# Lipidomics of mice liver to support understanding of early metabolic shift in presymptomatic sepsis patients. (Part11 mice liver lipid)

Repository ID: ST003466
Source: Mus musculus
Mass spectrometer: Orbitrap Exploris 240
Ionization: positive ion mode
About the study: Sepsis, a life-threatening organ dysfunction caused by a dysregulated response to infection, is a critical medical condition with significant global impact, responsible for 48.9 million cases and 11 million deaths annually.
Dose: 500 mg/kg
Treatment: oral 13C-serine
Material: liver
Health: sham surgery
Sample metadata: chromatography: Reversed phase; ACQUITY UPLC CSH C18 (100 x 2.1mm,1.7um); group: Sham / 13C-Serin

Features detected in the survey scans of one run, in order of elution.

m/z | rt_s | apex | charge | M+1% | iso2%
837.682 | 854 | 2.1e6 | 1 | 49 | 26
1358.316 | 854 | 7.3e5 | - | - | -
905.667 | 854 | 4.5e5 | - | - | -
304.300 | 854 | 4.5e5 | - | - | -
1414.377 | 854 | 4.5e5 | - | - | -
1149.319 | 854 | 4.9e5 | - | - | -
1356.321 | 854 | 4.3e5 | 1 | 115 | -
1148.315 | 854 | 4.0e5 | - | - | -
778.587 | 855 | 5.8e5 | - | - | -
704.506 | 855 | 4.1e5 | - | - | -
656.619 | 855 | 1.9e6 | 1 | 43 | -
642.603 | 855 | 1.8e6 | 1 | 41 | -
687.513 | 855 | 1.0e6 | 1 | 44 | -
597.545 | 855 | 6.5e5 | 1 | 47 | -
681.497 | 855 | 6.3e5 | 1 | 45 | -
749.484 | 855 | 5.7e5 | - | - | -
1232.041 | 855 | 5.2e5 | - | - | -
1162.348 | 855 | 5.1e5 | 1 | 79 | -
341.305 | 855 | 5.0e5 | - | - | -
677.486 | 855 | 4.9e5 | - | - | -
670.634 | 855 | 4.7e5 | - | - | -
313.274 | 855 | 4.4e5 | - | - | -
647.458 | 856 | 2.7e6 | 1 | 49 | 12
750.408 | 856 | 3.1e5 | - | - | -
593.598 | 856 | 2.3e5 | - | - | -
761.461 | 856 | 2.0e5 | - | - | -
1086.306 | 857 | 5.8e5 | 1 | 61 | 37
1242.081 | 857 | 4.8e5 | 1 | 98 | -
1308.300 | 857 | 3.1e5 | 1 | 108 | 104
1072.305 | 857 | 3.1e5 | 1 | 89 | -
1447.256 | 857 | 2.1e5 | - | - | -
998.308 | 857 | 2.1e5 | - | - | -
1333.212 | 857 | 2.0e5 | - | - | -
1112.340 | 857 | 9.8e5 | 1 | 106 | -
1123.240 | 857 | 4.0e5 | - | - | -
1099.324 | 857 | 3.9e5 | 1 | 106 | 73
1098.321 | 857 | 3.1e5 | - | - | -
685.204 | 857 | 2.8e5 | 1 | 62 | -
1342.335 | 857 | 2.8e5 | - | - | -
1312.303 | 857 | 2.2e5 | - | - | -
699.256 | 857 | 2.2e5 | - | - | -
605.551 | 857 | 1.9e5 | - | - | -
645.543 | 858 | 2.7e6 | 1 | 46 | 9
1142.383 | 858 | 2.5e6 | 1 | 102 | 79
640.588 | 858 | 2.4e6 | 1 | 41 | -
1156.389 | 858 | 1.4e6 | 1 | 93 | 61
661.518 | 858 | 9.7e5 | 1 | 44 | -
721.596 | 858 | 6.9e5 | 1 | 71 | -
1155.383 | 858 | 6.7e5 | - | - | -
1115.515 | 858 | 5.9e5 | 1 | 78 | -
1084.305 | 858 | 5.1e5 | 1 | 92 | -
1141.366 | 858 | 5.0e5 | - | - | -
1039.265 | 858 | 4.6e5 | 1 | 44 | 41
1158.289 | 858 | 3.8e5 | 1 | 86 | -
682.635 | 858 | 3.6e5 | - | - | -
716.641 | 858 | 3.4e5 | - | - | -
1037.269 | 858 | 3.3e5 | 1 | 94 | -
739.548 | 858 | 2.9e5 | - | - | -
694.634 | 858 | 2.8e5 | - | - | -
779.590 | 858 | 2.7e5 | - | - | -
268.979 | 858 | 2.5e5 | - | - | -
704.515 | 858 | 2.3e5 | - | - | -
671.559 | 859 | 1.9e6 | 1 | 43 | 12
666.603 | 859 | 1.8e6 | 1 | 60 | 25
687.535 | 859 | 6.1e5 | 1 | 62 | -
1147.266 | 859 | 3.6e5 | - | - | -
748.545 | 859 | 2.6e5 | - | - | -
285.010 | 859 | 1.9e5 | - | - | -
744.593 | 859 | 2.6e6 | 1 | 64 | 17
749.548 | 859 | 1.7e6 | 1 | 58 | -
1186.359 | 859 | 9.3e5 | 1 | 116 | -
772.623 | 859 | 7.3e5 | 1 | 53 | -
786.640 | 859 | 6.7e5 | 1 | 49 | -
701.408 | 859 | 2.3e5 | - | - | -
566.570 | 859 | 2.0e5 | - | - | -
765.522 | 860 | 7.6e5 | 1 | 46 | -
1281.302 | 860 | 5.9e5 | - | - | -
800.655 | 860 | 5.5e5 | 1 | 70 | -
1010.325 | 860 | 5.3e5 | 1 | 99 | 100
727.567 | 860 | 4.8e5 | 1 | 63 | -
350.893 | 860 | 1.9e5 | - | - | -
1283.299 | 861 | 4.4e5 | - | - | -
774.357 | 861 | 4.3e5 | 1 | 40 | -
1160.286 | 861 | 3.3e5 | 1 | 56 | 51
732.545 | 861 | 2.0e5 | - | - | -
639.659 | 861 | 1.9e5 | - | - | -
749.749 | 862 | 3.2e5 | 1 | 45 | -
732.581 | 862 | 2.9e5 | - | - | -
870.695 | 862 | 2.4e5 | 1 | 53 | -
707.703 | 863 | 2.0e6 | 1 | 59 | 27
1318.231 | 863 | 1.3e6 | 1 | 100 | 72
772.274 | 863 | 9.8e5 | 1 | 76 | 59
693.689 | 863 | 6.2e5 | 1 | 59 | -
738.598 | 863 | 3.5e5 | 1 | 60 | -
735.734 | 863 | 2.9e5 | 1 | 50 | -
706.683 | 863 | 2.8e5 | - | - | -
625.237 | 863 | 2.8e5 | - | - | -
1478.242 | 863 | 7.1e5 | - | - | -
1292.216 | 863 | 6.7e5 | 1 | 118 | 59
1480.242 | 863 | 4.0e5 | - | - | -
950.307 | 863 | 1.9e5 | - | - | -
892.244 | 864 | 1.7e6 | 1 | 88 | 79
812.697 | 864 | 8.3e5 | 1 | 55 | -
834.680 | 864 | 7.1e5 | 1 | 59 | 27
681.688 | 864 | 6.7e5 | 1 | 52 | -
1177.211 | 864 | 3.5e5 | 1 | 98 | -
1176.211 | 864 | 2.9e5 | - | - | -
1232.273 | 864 | 2.6e5 | - | - | -
692.620 | 864 | 2.2e5 | - | - | -
697.574 | 864 | 2.1e5 | - | - | -
948.307 | 864 | 2.0e5 | - | - | -
660.569 | 865 | 1.1e6 | 1 | 49 | 24
1233.275 | 865 | 3.3e5 | - | - | -
661.538 | 865 | 1.9e5 | - | - | -
1354.255 | 865 | 3.4e5 | - | - | -
656.583 | 865 | 3.3e5 | 1 | 54 | -
1307.401 | 865 | 2.5e5 | 1 | 96 | 82
1250.328 | 865 | 2.1e5 | - | - | -
1297.286 | 865 | 2.1e5 | - | - | -
245.100 | 865 | 2.0e5 | - | - | -
1206.293 | 866 | 2.6e6 | 1 | 110 | -
906.259 | 866 | 2.0e6 | 1 | 72 | 78
1262.355 | 866 | 8.2e5 | 1 | 120 | -
1479.242 | 866 | 5.6e5 | - | - | -
482.405 | 866 | 4.4e5 | - | - | -
1295.285 | 866 | 3.5e5 | - | - | -
1481.241 | 866 | 2.8e5 | - | - | -
1268.344 | 866 | 2.1e5 | - | - | -
724.040 | 866 | 2.0e5 | - | - | -
716.437 | 866 | 2.0e5 | - | - | -
224.956 | 866 | 2.0e5 | - | - | -
1384.289 | 867 | 2.4e6 | - | - | -
1369.213 | 867 | 1.3e6 | 1 | 131 | 90
1335.344 | 867 | 9.5e5 | 1 | 81 | 53
1333.344 | 867 | 4.2e5 | - | - | -
1394.399 | 867 | 3.4e5 | - | - | -
445.120 | 867 | 2.9e5 | - | - | -
1084.304 | 867 | 2.9e5 | 1 | 75 | -
1098.356 | 867 | 2.6e5 | - | - | -
556.442 | 867 | 2.6e5 | - | - | -
1100.362 | 867 | 2.4e5 | - | - | -
1100.214 | 867 | 2.4e5 | 1 | 86 | -
338.342 | 867 | 2.4e5 | - | - | -
646.474 | 867 | 2.1e5 | - | - | -
356.909 | 867 | 2.0e5 | - | - | -
225.043 | 867 | 1.9e5 | - | - | -
1369.164 | 867 | 1.7e6 | 1 | 115 | 79
1369.603 | 867 | 1.6e6 | 1 | 120 | 79
1389.308 | 867 | 1.5e6 | 1 | 122 | -
1369.559 | 867 | 1.2e6 | 1 | 83 | -
1409.410 | 867 | 1.2e6 | - | - | -
1386.288 | 867 | 1.2e6 | - | - | -
1368.165 | 867 | 1.1e6 | - | - | -
1395.398 | 867 | 8.8e5 | - | - | -
359.028 | 867 | 6.6e5 | - | - | -
1355.361 | 867 | 6.2e5 | - | - | -
1370.100 | 867 | 6.1e5 | - | - | -
299.062 | 867 | 5.3e5 | - | - | -
1353.359 | 867 | 4.8e5 | 1 | 76 | -
1112.342 | 867 | 4.7e5 | 1 | 71 | -
1126.391 | 867 | 4.6e5 | 1 | 96 | 91
928.759 | 867 | 4.6e5 | 1 | 47 | -
1388.288 | 867 | 3.8e5 | - | - | -
1421.393 | 867 | 3.5e5 | - | - | -
1384.396 | 867 | 3.4e5 | 1 | 73 | 56
1472.340 | 867 | 3.0e5 | - | - | -
342.353 | 867 | 2.6e5 | - | - | -
342.602 | 867 | 2.4e5 | - | - | -
1439.460 | 867 | 2.4e5 | 1 | 125 | -
238.099 | 867 | 2.4e5 | - | - | -
342.103 | 867 | 2.3e5 | - | - | -
1383.396 | 867 | 2.3e5 | - | - | -
327.201 | 867 | 2.1e5 | - | - | -
342.852 | 867 | 2.1e5 | - | - | -
818.262 | 867 | 2.1e5 | - | - | -
216.923 | 867 | 2.0e5 | - | - | -
660.490 | 867 | 2.0e5 | - | - | -
704.517 | 867 | 1.9e5 | - | - | -
1334.344 | 868 | 6.9e5 | - | - | -
268.978 | 868 | 3.9e5 | - | - | -
285.010 | 868 | 2.9e5 | - | - | -
739.887 | 868 | 2.8e5 | - | - | -
819.263 | 868 | 2.7e5 | - | - | -
760.463 | 868 | 2.1e5 | - | - | -
760.555 | 868 | 2.0e5 | - | - | -
1477.242 | 869 | 6.4e5 | - | - | -
549.507 | 869 | 4.5e5 | - | - | -
1476.241 | 869 | 3.7e5 | - | - | -
355.070 | 869 | 3.4e5 | - | - | -
829.716 | 869 | 3.2e5 | - | - | -
1086.302 | 869 | 3.0e5 | - | - | -
933.714 | 869 | 2.6e5 | - | - | -
662.833 | 869 | 2.1e5 | - | - | -
569.434 | 869 | 4.2e5 | - | - | -
759.568 | 869 | 2.1e5 | - | - | -
758.222 | 869 | 2.1e5 | - | - | -
626.591 | 870 | 2.0e5 | - | - | -
1041.246 | 871 | 2.1e5 | 1 | 86 | -
1289.188 | 871 | 1.9e5 | 1 | 67 | -
592.676 | 872 | 1.6e6 | 1 | 46 | 10
1234.365 | 872 | 3.1e5 | 1 | 108 | 102
1310.302 | 872 | 2.9e5 | - | - | -
650.645 | 874 | 8.8e5 | 1 | 51 | 22
962.322 | 874 | 6.6e5 | 1 | 75 | 64
1359.311 | 874 | 6.5e5 | 1 | 77 | -
672.626 | 874 | 4.9e5 | 1 | 64 | -
563.423 | 874 | 2.8e5 | - | - | -
1322.322 | 874 | 1.9e6 | 1 | 120 | -
213.164 | 874 | 5.1e5 | - | - | -
201.164 | 874 | 4.0e5 | - | - | -
1370.279 | 874 | 2.5e5 | - | - | -
1071.908 | 874 | 2.3e5 | - | - | -
1416.376 | 874 | 2.1e5 | - | - | -
890.319 | 875 | 1.8e6 | - | - | -
891.320 | 875 | 1.7e6 | 1 | 75 | 40
524.459 | 875 | 1.6e6 | 1 | 50 | 12
1229.399 | 875 | 7.1e5 | - | - | -
844.276 | 875 | 3.9e5 | - | - | -
1294.284 | 875 | 3.9e5 | - | - | -
624.629 | 875 | 3.8e5 | 1 | 57 | -
1413.374 | 875 | 3.7e5 | 1 | 119 | -
845.277 | 875 | 3.4e5 | 1 | 55 | -
848.515 | 875 | 2.3e5 | - | - | -
1111.287 | 875 | 2.2e5 | 1 | 108 | -
499.314 | 875 | 2.1e5 | - | - | -
1216.401 | 876 | 1.9e6 | 1 | 104 | -
1230.407 | 876 | 1.1e6 | 1 | 109 | 86
1356.318 | 876 | 7.2e5 | 1 | 115 | -
1215.382 | 876 | 4.7e5 | - | - | -
1296.283 | 876 | 3.0e5 | 1 | 102 | 57
1432.378 | 876 | 2.1e5 | - | - | -
646.611 | 876 | 2.0e5 | - | - | -
817.608 | 876 | 1.9e5 | - | - | -
832.279 | 876 | 4.1e5 | - | - | -
833.279 | 876 | 3.7e5 | 1 | 68 | 45
1355.337 | 876 | 3.7e5 | - | - | -
1354.338 | 876 | 2.8e5 | - | - | -
576.535 | 876 | 2.2e5 | - | - | -
1234.324 | 876 | 2.1e5 | 1 | 91 | 91
1205.314 | 877 | 2.3e6 | - | - | -
1204.313 | 877 | 1.9e6 | - | - | -
1262.363 | 877 | 1.3e6 | 1 | 108 | 94
1131.333 | 877 | 4.4e5 | 1 | 90 | 71
663.648 | 877 | 1.9e5 | - | - | -
1261.377 | 878 | 6.2e5 | - | - | -
1260.376 | 878 | 4.8e5 | - | - | -
1130.332 | 878 | 3.2e5 | - | - | -
1086.346 | 878 | 3.1e5 | - | - | -
1084.346 | 878 | 2.6e5 | 1 | 108 | -
695.703 | 879 | 2.2e5 | - | - | -
618.619 | 880 | 1.3e6 | 1 | 50 | 20
1058.275 | 880 | 1.2e6 | 1 | 51 | 35
709.718 | 880 | 1.2e6 | 1 | 60 | 24
1057.276 | 880 | 1.1e6 | - | - | -
288.922 | 880 | 9.2e5 | - | - | -
674.585 | 880 | 5.2e5 | 1 | 54 | -
782.576 | 880 | 2.1e5 | 1 | 57 | -
1484.439 | 880 | 1.7e6 | 1 | 125 | -
1443.218 | 880 | 7.2e5 | 1 | 130 | -
1442.166 | 880 | 6.5e5 | 1 | 142 | -
1483.426 | 880 | 6.0e5 | - | - | -
1446.208 | 880 | 5.9e5 | - | - | -
1444.095 | 880 | 4.3e5 | - | - | -
1428.374 | 880 | 3.5e5 | 1 | 96 | -
359.029 | 880 | 2.9e5 | - | - | -
299.062 | 880 | 2.6e5 | - | - | -
355.070 | 880 | 2.5e5 | - | - | -
696.707 | 880 | 2.2e5 | - | - | -
1444.639 | 881 | 1.1e6 | - | - | -
1416.278 | 881 | 8.3e5 | 1 | 131 | -
1463.328 | 881 | 7.0e5 | 1 | 142 | -
1446.637 | 881 | 6.3e5 | - | - | -
1469.423 | 881 | 4.9e5 | - | - | -
1407.363 | 881 | 3.3e5 | 1 | 132 | -
1431.373 | 881 | 2.8e5 | - | - | -
1427.377 | 881 | 2.1e5 | - | - | -
720.874 | 882 | 2.0e5 | - | - | -
1361.307 | 882 | 2.9e5 | - | - | -
1358.313 | 884 | 7.9e5 | - | - | -
904.760 | 884 | 5.1e5 | 1 | 58 | 23
1201.411 | 884 | 3.9e5 | 1 | 86 | 57
996.310 | 884 | 3.6e5 | 1 | 99 | 88
1415.375 | 884 | 3.1e5 | - | - | -
1200.410 | 884 | 2.9e5 | - | - | -
966.263 | 885 | 8.3e5 | 1 | 95 | 88
1008.364 | 885 | 2.3e6 | 1 | 92 | 87
909.715 | 885 | 4.4e5 | 1 | 61 | 29
848.292 | 885 | 3.5e5 | 1 | 45 | -
925.689 | 885 | 2.5e5 | 1 | 91 | 50
932.787 | 885 | 2.4e5 | 1 | 52 | -
1272.128 | 886 | 2.1e6 | 1 | 89 | 35
607.566 | 886 | 1.7e6 | 1 | 41 | 11
684.650 | 886 | 1.0e6 | 1 | 44 | 12
670.634 | 886 | 9.5e5 | 1 | 49 | -
715.546 | 886 | 5.1e5 | 1 | 49 | -
341.305 | 886 | 4.6e5 | - | - | -
846.293 | 886 | 3.9e5 | - | - | -
847.293 | 886 | 3.6e5 | - | - | -
930.774 | 886 | 3.6e5 | 1 | 56 | -
698.666 | 886 | 3.6e5 | 1 | 51 | -
935.732 | 886 | 3.2e5 | 1 | 52 | -
705.517 | 886 | 2.8e5 | - | - | -
625.576 | 886 | 2.2e5 | 1 | 52 | -
1425.448 | 886 | 2.1e5 | 1 | 65 | 58
783.533 | 886 | 2.0e5 | - | - | -
951.705 | 886 | 2.0e5 | 1 | 66 | -
1472.336 | 887 | 3.1e5 | 1 | 131 | -
732.541 | 887 | 2.1e5 | 1 | 55 | -
1308.383 | 887 | 2.0e5 | 1 | 118 | -
1290.420 | 890 | 9.5e5 | 1 | 101 | 89
1426.245 | 890 | 8.9e5 | 1 | 76 | 48
1304.425 | 890 | 8.7e5 | 1 | 99 | 90
1303.420 | 890 | 4.4e5 | - | - | -
1328.320 | 890 | 2.7e5 | 1 | 38 | -
908.791 | 890 | 2.6e5 | 1 | 82 | -
1289.407 | 890 | 2.5e5 | - | - | -
786.660 | 890 | 2.0e5 | 1 | 50 | -
1486.263 | 890 | 2.0e5 | 1 | 85 | 94
1369.183 | 891 | 1.4e6 | 1 | 103 | 80
1368.183 | 891 | 8.0e5 | - | - | -
1424.246 | 891 | 5.2e5 | 1 | 115 | -
1283.327 | 891 | 4.7e5 | 1 | 100 | 90
1160.183 | 891 | 4.6e5 | 1 | 116 | 70
1250.237 | 891 | 4.2e5 | 1 | 104 | 82
1159.183 | 891 | 3.9e5 | - | - | -
802.389 | 891 | 3.1e5 | - | - | -
1249.235 | 891 | 3.0e5 | - | - | -
1263.586 | 891 | 2.9e5 | 1 | 103 | -
1429.351 | 891 | 2.6e5 | 1 | 91 | 102
1263.199 | 891 | 2.5e5 | - | - | -
1458.232 | 892 | 1.7e6 | 1 | 136 | -
299.062 | 892 | 2.0e5 | - | - | -
1205.350 | 892 | 2.8e5 | - | - | -
917.255 | 892 | 2.6e5 | 2 | 75 | -
1279.333 | 893 | 1.2e6 | 1 | 106 | 83
1278.333 | 893 | 8.9e5 | - | - | -
1335.397 | 893 | 4.4e5 | - | - | -
1036.341 | 893 | 3.8e5 | 1 | 90 | 101
1334.395 | 893 | 2.9e5 | - | - | -
1483.383 | 893 | 2.0e5 | 1 | 79 | -
723.734 | 894 | 1.7e6 | 1 | 56 | 24
632.634 | 894 | 1.6e6 | 1 | 62 | 26
688.601 | 894 | 8.0e5 | 1 | 51 | 20
709.719 | 894 | 3.5e5 | 1 | 60 | -
1159.363 | 895 | 2.0e5 | 1 | 75 | 65
964.338 | 895 | 1.1e6 | 1 | 93 | 77
738.550 | 896 | 1.2e6 | 1 | 43 | 18
732.617 | 896 | 1.1e6 | 1 | 46 | -
786.701 | 896 | 3.7e5 | 1 | 57 | -
1337.246 | 896 | 2.4e5 | - | - | -
1364.279 | 897 | 9.8e5 | 1 | 134 | -
800.716 | 897 | 4.4e5 | 1 | 52 | -
753.545 | 897 | 4.4e5 | 1 | 49 | 24
760.676 | 897 | 3.1e5 | - | - | -
757.648 | 897 | 2.2e5 | - | - | -
1146.326 | 898 | 7.4e5 | 1 | 108 | 93
1398.266 | 899 | 9.5e5 | 1 | 133 | -
1404.261 | 899 | 2.7e5 | 1 | 52 | -
1339.302 | 899 | 2.1e5 | - | - | -
1444.402 | 899 | 7.5e5 | - | - | -
1275.431 | 899 | 3.0e5 | 1 | 104 | 81
1447.401 | 899 | 2.6e5 | - | - | -
1274.428 | 899 | 2.3e5 | - | - | -
1464.990 | 900 | 2.4e5 | 1 | 94 | 41
736.644 | 900 | 2.1e5 | 1 | 46 | -
906.777 | 901 | 3.0e5 | 1 | 73 | -
911.730 | 901 | 2.3e5 | 1 | 64 | -
1403.263 | 902 | 4.9e5 | - | - | -
1082.383 | 903 | 1.8e6 | 1 | 102 | 85
1040.282 | 903 | 5.3e5 | 1 | 94 | 84
1454.330 | 903 | 2.9e5 | 1 | 130 | -
1458.330 | 903 | 2.3e5 | 1 | 61 | -
686.644 | 903 | 2.2e5 | - | - | -
1296.347 | 903 | 2.7e5 | 1 | 113 | 109
1392.474 | 904 | 2.6e6 | - | - | -
1337.201 | 904 | 2.0e5 | - | - | -
1377.442 | 904 | 2.0e5 | - | - | -
652.661 | 904 | 1.9e5 | 1 | 67 | -
840.686 | 905 | 1.4e6 | 1 | 62 | 16
833.583 | 905 | 1.3e6 | 1 | 66 | 21
868.717 | 905 | 1.2e6 | 1 | 75 | 23
854.702 | 905 | 9.6e5 | 1 | 65 | 20
795.629 | 905 | 6.0e5 | 1 | 60 | 18
1364.434 | 905 | 5.2e5 | 1 | 121 | -
804.236 | 905 | 4.4e5 | 2 | 143 | -
1378.444 | 905 | 3.7e5 | 1 | 123 | -
793.632 | 905 | 2.7e5 | - | - | -
1339.307 | 905 | 5.9e5 | 1 | 98 | 72
920.310 | 905 | 2.9e5 | - | - | -
921.313 | 905 | 2.9e5 | 1 | 65 | 43
1251.248 | 907 | 7.3e5 | 1 | 59 | 39
911.655 | 907 | 3.0e5 | 1 | 62 | -
1280.368 | 907 | 2.0e5 | - | - | -
1352.345 | 907 | 5.1e5 | 1 | 133 | -
895.679 | 907 | 2.9e5 | 1 | 66 | -
664.661 | 907 | 2.2e5 | 1 | 58 | -
269.226 | 908 | 5.8e5 | 1 | 19 | -
1414.976 | 908 | 2.6e5 | 1 | 108 | 43
1248.249 | 909 | 8.5e5 | 1 | 112 | -
940.739 | 909 | 2.9e5 | 1 | 66 | -
